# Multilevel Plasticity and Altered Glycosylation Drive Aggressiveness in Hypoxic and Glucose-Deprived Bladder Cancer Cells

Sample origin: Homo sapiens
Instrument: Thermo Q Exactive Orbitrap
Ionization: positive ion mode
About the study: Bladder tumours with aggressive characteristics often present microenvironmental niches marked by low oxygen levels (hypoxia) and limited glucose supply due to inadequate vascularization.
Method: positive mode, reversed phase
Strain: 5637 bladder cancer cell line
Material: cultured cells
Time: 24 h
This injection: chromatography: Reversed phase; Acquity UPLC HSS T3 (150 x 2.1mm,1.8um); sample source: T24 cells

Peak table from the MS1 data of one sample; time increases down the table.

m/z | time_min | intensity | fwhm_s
510.487 | 12.80 | 1.1e5 | 8
130.167 | 12.80 | 8.3e4 | 32
724.526 | 12.80 | 6.8e4 | 192
492.477 | 12.80 | 5.7e4 | 5
543.513 | 12.80 | 5.4e4 | 13
90.092 | 12.80 | 5.2e4 | 15
531.458 | 12.80 | 4.9e4 | 32
127.062 | 12.80 | 4.5e4 | 9
511.490 | 12.83 | 9.4e4 | 66
516.456 | 12.83 | 5.9e4 | 169
251.047 | 12.83 | 5.8e4 | 53
1001.702 | 12.83 | 5.5e4 | 13
130.154 | 12.83 | 4.9e4 | 11
193.159 | 12.83 | 3.9e4 | 12
136.040 | 12.85 | 1.6e5 | 16
130.169 | 12.85 | 6.9e4 | 13
633.544 | 12.85 | 6.5e4 | 114
401.341 | 12.87 | 2.7e5 | 8
486.504 | 12.87 | 5.3e4 | 17
624.522 | 12.89 | 7.7e4 | 287
312.326 | 12.94 | 1.4e5 | 8
150.031 | 12.94 | 5.6e4 | 43
546.504 | 12.94 | 5.0e4 | 7
175.081 | 12.94 | 4.9e4 | 40
174.120 | 12.94 | 4.7e4 | 31
465.429 | 12.94 | 4.6e4 | 17
623.560 | 12.94 | 4.5e4 | 8
138.091 | 12.94 | 3.7e4 | 13
454.425 | 12.96 | 6.1e4 | 5
133.101 | 12.96 | 5.2e4 | 56
560.548 | 12.96 | 4.8e4 | 7
512.519 | 12.98 | 6.0e4 | 29
512.475 | 12.98 | 5.7e4 | 21
579.459 | 12.98 | 5.0e4 | 16
114.099 | 12.98 | 5.0e4 | 56
195.065 | 12.98 | 5.0e4 | 49
123.081 | 12.98 | 4.6e4 | 44
149.033 | 12.98 | 3.7e4 | 9
136.038 | 13.00 | 1.8e5 | 11
454.441 | 13.00 | 4.9e4 | 19
164.126 | 13.00 | 4.7e4 | 28
538.519 | 13.03 | 1.3e5 | 8
520.509 | 13.03 | 1.1e5 | 17
120.102 | 13.05 | 2.4e5 | 231
860.606 | 13.05 | 8.5e4 | 8
189.110 | 13.05 | 5.4e4 | 51
509.473 | 13.07 | 5.4e4 | 28
130.154 | 13.07 | 4.9e4 | 17
199.130 | 13.07 | 4.3e4 | 12
174.115 | 13.09 | 7.4e4 | 137
114.085 | 13.09 | 5.9e4 | 68
549.429 | 13.09 | 5.4e4 | 29
594.477 | 13.09 | 5.1e4 | 25
536.548 | 13.09 | 5.0e4 | 43
103.095 | 13.09 | 4.5e4 | 9
174.066 | 13.09 | 4.5e4 | 9
149.013 | 13.09 | 4.4e4 | 16
174.120 | 13.12 | 5.6e4 | 13
166.049 | 13.12 | 5.6e4 | 35
137.107 | 13.12 | 4.8e4 | 44
85.077 | 13.14 | 9.2e4 | 308
614.178 | 13.14 | 6.4e4 | 50
486.504 | 13.14 | 5.8e4 | 25
1001.702 | 13.14 | 5.1e4 | 9
127.062 | 13.16 | 5.6e4 | 20
178.159 | 13.16 | 5.4e4 | 11
242.284 | 13.16 | 5.2e4 | 17
617.531 | 13.16 | 4.9e4 | 19
90.075 | 13.16 | 4.5e4 | 7
835.237 | 13.16 | 4.2e4 | 20
747.607 | 13.18 | 8.0e4 | 258
136.038 | 13.21 | 1.8e5 | 13
150.043 | 13.21 | 5.9e4 | 16
832.237 | 13.23 | 1.3e5 | 296
531.513 | 13.23 | 5.7e4 | 19
790.570 | 13.23 | 5.7e4 | 11
595.530 | 13.23 | 4.5e4 | 12
190.957 | 13.25 | 7.9e4 | 260
766.572 | 13.25 | 5.2e4 | 9
220.182 | 13.25 | 4.9e4 | 20
550.558 | 13.25 | 4.8e4 | 43
125.071 | 13.25 | 3.7e4 | 16
744.552 | 13.27 | 1.5e5 | 127
156.052 | 13.27 | 1.2e5 | 276
256.263 | 13.27 | 1.1e5 | 9
649.535 | 13.27 | 5.6e4 | 13
456.456 | 13.27 | 5.5e4 | 149
558.529 | 13.27 | 5.4e4 | 90
465.429 | 13.27 | 4.9e4 | 13
543.513 | 13.27 | 4.7e4 | 38
568.514 | 13.27 | 4.7e4 | 23
519.458 | 13.27 | 4.6e4 | 7
546.503 | 13.27 | 4.5e4 | 17
199.169 | 13.27 | 4.3e4 | 9
596.543 | 13.29 | 2.2e5 | 306
216.175 | 13.29 | 5.2e4 | 23
128.082 | 13.29 | 5.0e4 | 8
131.069 | 13.29 | 4.8e4 | 11
770.603 | 13.29 | 4.7e4 | 19
116.071 | 13.29 | 4.6e4 | 59
460.394 | 13.29 | 4.4e4 | 8
90.092 | 13.29 | 4.3e4 | 8
562.558 | 13.29 | 4.0e4 | 15
76.022 | 13.32 | 7.7e4 | 80
135.013 | 13.32 | 6.1e4 | 11
566.586 | 13.32 | 6.0e4 | 48
594.478 | 13.32 | 5.5e4 | 12
170.154 | 13.32 | 5.0e4 | 44
138.091 | 13.32 | 4.4e4 | 9
538.144 | 13.34 | 1.7e5 | 7
539.144 | 13.34 | 1.0e5 | 5
150.047 | 13.34 | 7.6e4 | 28
512.519 | 13.36 | 4.8e4 | 33
174.066 | 13.36 | 4.2e4 | 13
174.136 | 13.41 | 5.1e4 | 39
121.966 | 13.41 | 4.6e4 | 34
833.238 | 13.43 | 1.0e5 | 304
597.546 | 13.43 | 8.5e4 | 279
814.628 | 13.43 | 6.4e4 | 29
150.043 | 13.43 | 5.9e4 | 24
549.428 | 13.43 | 5.6e4 | 36
413.266 | 13.43 | 5.0e4 | 12
688.198 | 13.45 | 1.9e5 | 161
536.503 | 13.47 | 1.3e5 | 8
518.494 | 13.47 | 8.5e4 | 9
705.583 | 13.47 | 4.6e4 | 29
447.347 | 13.47 | 4.3e4 | 21
134.060 | 13.50 | 4.5e4 | 19
188.958 | 13.52 | 8.3e4 | 252
509.473 | 13.52 | 5.2e4 | 28
143.106 | 13.52 | 4.9e4 | 20
195.065 | 13.52 | 4.8e4 | 16
150.031 | 13.52 | 4.6e4 | 16
689.497 | 13.54 | 1.4e5 | 9
745.555 | 13.54 | 7.4e4 | 125
121.101 | 13.54 | 5.4e4 | 52
166.049 | 13.54 | 4.6e4 | 15
454.440 | 13.56 | 4.9e4 | 50
136.010 | 13.58 | 2.1e5 | 7
531.513 | 13.58 | 5.1e4 | 36
186.222 | 13.58 | 4.9e4 | 9
482.405 | 13.58 | 4.7e4 | 24
509.490 | 13.58 | 4.6e4 | 9
519.458 | 13.58 | 4.3e4 | 5
136.982 | 13.58 | 4.0e4 | 13
598.558 | 13.61 | 1.6e5 | 303
150.047 | 13.61 | 7.6e4 | 23
664.527 | 13.61 | 5.5e4 | 70
178.159 | 13.61 | 4.5e4 | 19
127.062 | 13.63 | 5.1e4 | 13
623.558 | 13.63 | 4.4e4 | 9
835.238 | 13.63 | 4.4e4 | 7
585.545 | 13.63 | 4.1e4 | 9
174.066 | 13.63 | 4.0e4 | 13
283.175 | 13.65 | 4.9e4 | 24
635.559 | 13.65 | 4.8e4 | 32
129.110 | 13.65 | 3.9e4 | 7
590.541 | 13.67 | 1.4e5 | 300
605.474 | 13.67 | 8.3e4 | 300
614.539 | 13.67 | 5.9e4 | 161
213.023 | 13.67 | 5.3e4 | 25
558.530 | 13.67 | 4.4e4 | 32
175.081 | 13.67 | 4.3e4 | 13
90.092 | 13.67 | 4.2e4 | 9
124.076 | 13.67 | 4.1e4 | 17
566.541 | 13.70 | 1.3e5 | 300
86.097 | 13.70 | 7.0e4 | 16
214.126 | 13.70 | 5.9e4 | 69
240.180 | 13.70 | 5.8e4 | 48
154.123 | 13.70 | 5.4e4 | 62
591.553 | 13.70 | 5.3e4 | 19
495.475 | 13.70 | 5.1e4 | 38
114.085 | 13.70 | 4.0e4 | 23
759.220 | 13.72 | 4.4e4 | 9
605.531 | 13.74 | 5.5e4 | 24
185.114 | 13.74 | 5.5e4 | 105
149.074 | 13.74 | 5.2e4 | 20
649.535 | 13.74 | 4.8e4 | 31
128.144 | 13.76 | 4.6e4 | 23
116.071 | 13.76 | 4.4e4 | 8
507.476 | 13.76 | 4.1e4 | 11
105.070 | 13.76 | 4.0e4 | 13
150.044 | 13.79 | 5.5e4 | 20
536.518 | 13.79 | 4.2e4 | 8
593.441 | 13.81 | 8.1e4 | 5
770.566 | 13.81 | 5.7e4 | 55
229.199 | 13.81 | 5.1e4 | 51
534.458 | 13.83 | 6.4e4 | 48
245.136 | 13.83 | 6.0e4 | 15
117.110 | 13.85 | 4.9e4 | 11
114.098 | 13.85 | 3.9e4 | 11
571.429 | 13.88 | 9.3e4 | 7
150.047 | 13.88 | 8.2e4 | 58
302.144 | 13.88 | 4.6e4 | 12
103.095 | 13.88 | 4.3e4 | 12
616.513 | 13.88 | 4.0e4 | 15
530.472 | 13.88 | 4.0e4 | 9
580.513 | 13.90 | 5.8e4 | 48
282.221 | 13.90 | 5.5e4 | 86
775.602 | 13.90 | 5.1e4 | 9
447.347 | 13.90 | 4.6e4 | 11
143.106 | 13.90 | 4.5e4 | 22
116.071 | 13.92 | 5.4e4 | 26
512.475 | 13.92 | 5.3e4 | 52
137.107 | 13.92 | 4.5e4 | 15
549.415 | 13.94 | 9.4e4 | 5
150.043 | 13.94 | 5.8e4 | 19
130.164 | 13.94 | 5.6e4 | 38
766.572 | 13.94 | 5.6e4 | 91
568.514 | 13.94 | 3.8e4 | 7
783.570 | 13.96 | 3.1e5 | 114
527.403 | 13.96 | 8.9e4 | 7
242.284 | 13.96 | 5.5e4 | 58
579.553 | 13.96 | 4.6e4 | 15
90.092 | 13.96 | 4.5e4 | 43
174.136 | 13.96 | 4.5e4 | 32
820.618 | 13.96 | 4.2e4 | 12
536.518 | 13.99 | 6.4e4 | 13
690.538 | 13.99 | 5.0e4 | 48
155.107 | 13.99 | 4.3e4 | 22
170.154 | 14.01 | 5.4e4 | 93
639.552 | 14.01 | 5.3e4 | 17
130.154 | 14.01 | 4.5e4 | 12
830.566 | 14.01 | 4.0e4 | 13
283.175 | 14.03 | 5.1e4 | 62
133.101 | 14.03 | 4.8e4 | 13
809.585 | 14.05 | 2.5e5 | 120
419.315 | 14.05 | 1.7e5 | 50
621.544 | 14.05 | 7.7e4 | 163
505.389 | 14.05 | 6.0e4 | 8
566.586 | 14.05 | 5.2e4 | 39
705.583 | 14.05 | 4.6e4 | 19
128.143 | 14.05 | 4.1e4 | 13
211.169 | 14.05 | 4.0e4 | 13
171.099 | 14.08 | 5.5e4 | 106
317.115 | 14.08 | 4.6e4 | 15
114.099 | 14.08 | 4.4e4 | 42
509.491 | 14.08 | 3.6e4 | 12
689.557 | 14.10 | 8.4e4 | 146
775.602 | 14.10 | 6.1e4 | 74
512.519 | 14.10 | 5.4e4 | 16
497.489 | 14.10 | 4.6e4 | 50
193.159 | 14.10 | 3.9e4 | 13
534.478 | 14.12 | 5.3e4 | 40
134.060 | 14.12 | 4.4e4 | 27
807.569 | 14.14 | 4.6e4 | 8
136.038 | 14.17 | 2.0e5 | 12
623.558 | 14.17 | 5.6e4 | 27
617.530 | 14.17 | 4.8e4 | 16
812.611 | 14.19 | 8.6e4 | 252
117.095 | 14.19 | 4.3e4 | 12
137.030 | 14.19 | 4.1e4 | 8
509.473 | 14.19 | 4.1e4 | 11
186.222 | 14.21 | 4.7e4 | 9
137.132 | 14.21 | 4.0e4 | 11
150.043 | 14.23 | 5.3e4 | 12
189.110 | 14.23 | 4.3e4 | 38
153.127 | 14.23 | 4.0e4 | 12
174.092 | 14.26 | 7.1e4 | 38
500.425 | 14.26 | 5.6e4 | 109
127.062 | 14.26 | 5.5e4 | 47
291.253 | 14.26 | 5.2e4 | 27
512.475 | 14.28 | 6.4e4 | 81
154.123 | 14.28 | 4.1e4 | 15
1002.703 | 14.30 | 4.7e4 | 12
770.602 | 14.30 | 4.7e4 | 11
790.570 | 14.30 | 3.8e4 | 9
772.614 | 14.32 | 5.9e4 | 12
85.085 | 14.32 | 5.0e4 | 24
804.550 | 14.32 | 4.8e4 | 12
550.558 | 14.32 | 4.7e4 | 31
807.569 | 14.32 | 4.5e4 | 11
344.228 | 14.32 | 4.3e4 | 34
105.954 | 14.32 | 4.2e4 | 18
735.571 | 14.35 | 2.6e5 | 188
748.525 | 14.35 | 7.4e4 | 129
149.074 | 14.35 | 5.0e4 | 12
261.131 | 14.35 | 4.9e4 | 11
567.458 | 14.35 | 4.5e4 | 13
763.592 | 14.37 | 9.1e4 | 158
112.051 | 14.37 | 8.9e4 | 307
86.097 | 14.37 | 5.7e4 | 30
89.060 | 14.37 | 5.1e4 | 117
164.107 | 14.37 | 4.8e4 | 74
76.022 | 14.37 | 4.8e4 | 31
579.552 | 14.37 | 4.5e4 | 13
788.612 | 14.39 | 3.0e5 | 223
581.530 | 14.39 | 8.8e4 | 302
750.540 | 14.39 | 6.3e4 | 144
600.573 | 14.39 | 5.9e4 | 193
705.582 | 14.39 | 4.9e4 | 8
213.023 | 14.39 | 4.7e4 | 18
534.532 | 14.39 | 4.7e4 | 39
121.966 | 14.39 | 4.6e4 | 24
130.164 | 14.39 | 4.5e4 | 16
130.167 | 14.41 | 7.9e4 | 103
684.559 | 14.41 | 6.3e4 | 7
796.618 | 14.41 | 4.4e4 | 49
555.458 | 14.41 | 4.3e4 | 11
798.537 | 14.41 | 4.0e4 | 8
216.175 | 14.44 | 5.8e4 | 62
728.585 | 14.44 | 5.5e4 | 7
720.550 | 14.44 | 5.5e4 | 66
178.159 | 14.44 | 4.6e4 | 44
143.106 | 14.44 | 4.3e4 | 23
174.067 | 14.44 | 4.2e4 | 9
150.043 | 14.46 | 5.4e4 | 11
150.031 | 14.46 | 5.2e4 | 46
174.120 | 14.46 | 5.0e4 | 43
591.553 | 14.46 | 4.9e4 | 16
240.180 | 14.48 | 4.9e4 | 16
640.535 | 14.50 | 7.0e4 | 8
302.144 | 14.50 | 4.5e4 | 12
127.112 | 14.53 | 6.7e4 | 203
121.101 | 14.53 | 6.0e4 | 59
639.551 | 14.53 | 5.5e4 | 11
171.138 | 14.53 | 5.4e4 | 165
150.043 | 14.53 | 4.9e4 | 8
125.060 | 14.53 | 4.8e4 | 8
174.189 | 14.53 | 4.7e4 | 15
105.954 | 14.53 | 3.9e4 | 11
91.055 | 14.55 | 4.2e4 | 16
558.529 | 14.55 | 4.1e4 | 20
552.484 | 14.57 | 7.0e4 | 9
745.555 | 14.57 | 5.5e4 | 32
568.514 | 14.57 | 4.9e4 | 20
116.071 | 14.59 | 5.7e4 | 63
110.060 | 14.59 | 5.2e4 | 126
538.162 | 14.59 | 5.1e4 | 74
508.458 | 14.59 | 4.9e4 | 7
155.107 | 14.59 | 4.9e4 | 9
130.154 | 14.59 | 4.8e4 | 18
175.081 | 14.59 | 4.2e4 | 7
136.028 | 14.62 | 3.1e5 | 27
118.086 | 14.62 | 1.1e5 | 258
770.602 | 14.62 | 4.7e4 | 55
536.518 | 14.62 | 4.1e4 | 35
512.504 | 14.64 | 1.1e5 | 12
130.199 | 14.64 | 5.4e4 | 71
130.164 | 14.64 | 5.0e4 | 16
84.508 | 14.66 | 7.3e4 | 195
488.395 | 14.66 | 5.6e4 | 15
580.513 | 14.66 | 5.2e4 | 40
124.076 | 14.66 | 5.0e4 | 32
759.220 | 14.66 | 5.0e4 | 57
507.476 | 14.66 | 4.3e4 | 27
589.537 | 14.68 | 3.0e5 | 304
780.550 | 14.68 | 1.4e5 | 96
84.509 | 14.68 | 1.2e5 | 152
774.598 | 14.68 | 1.1e5 | 266
184.073 | 14.68 | 9.0e4 | 100
716.557 | 14.68 | 8.7e4 | 116
251.047 | 14.68 | 6.3e4 | 138
644.542 | 14.68 | 5.9e4 | 235
150.043 | 14.68 | 5.4e4 | 9
536.548 | 14.68 | 5.4e4 | 39
84.620 | 14.68 | 5.0e4 | 101
615.514 | 14.68 | 4.7e4 | 11
121.966 | 14.68 | 4.3e4 | 20
595.544 | 14.68 | 4.3e4 | 13
562.560 | 14.68 | 4.2e4 | 44
482.405 | 14.68 | 4.0e4 | 13
137.030 | 14.68 | 3.9e4 | 20
553.538 | 14.70 | 2.6e5 | 302
609.545 | 14.70 | 9.6e4 | 275
736.574 | 14.70 | 7.3e4 | 144
807.570 | 14.70 | 5.2e4 | 13
770.565 | 14.70 | 5.0e4 | 8
705.586 | 14.70 | 4.7e4 | 18
649.535 | 14.70 | 4.5e4 | 30
136.004 | 14.73 | 1.7e5 | 11
611.560 | 14.75 | 6.2e4 | 104
590.585 | 14.75 | 4.8e4 | 44
531.513 | 14.75 | 4.0e4 | 15
980.723 | 14.77 | 1.8e5 | 125
550.559 | 14.77 | 4.1e4 | 9
773.587 | 14.77 | 3.6e4 | 9
130.120 | 14.79 | 5.4e4 | 28
81.394 | 14.79 | 5.1e4 | 65
291.253 | 14.79 | 4.9e4 | 16
594.477 | 14.79 | 3.7e4 | 19
103.095 | 14.82 | 4.4e4 | 61
128.082 | 14.82 | 3.9e4 | 12
136.034 | 14.84 | 9.6e4 | 66
646.557 | 14.84 | 6.1e4 | 161
579.458 | 14.84 | 4.7e4 | 30
189.110 | 14.84 | 4.7e4 | 27
511.489 | 14.84 | 4.3e4 | 12
136.039 | 14.86 | 2.3e5 | 11
810.597 | 14.86 | 2.2e5 | 292
567.513 | 14.86 | 6.9e4 | 85
814.628 | 14.86 | 6.6e4 | 112
486.504 | 14.86 | 5.5e4 | 83
543.513 | 14.86 | 5.5e4 | 71
177.055 | 14.86 | 3.8e4 | 14
495.475 | 14.86 | 3.6e4 | 8
150.043 | 14.89 | 5.6e4 | 36
214.126 | 14.89 | 4.8e4 | 15
344.228 | 14.89 | 4.8e4 | 26
130.164 | 14.89 | 4.7e4 | 31
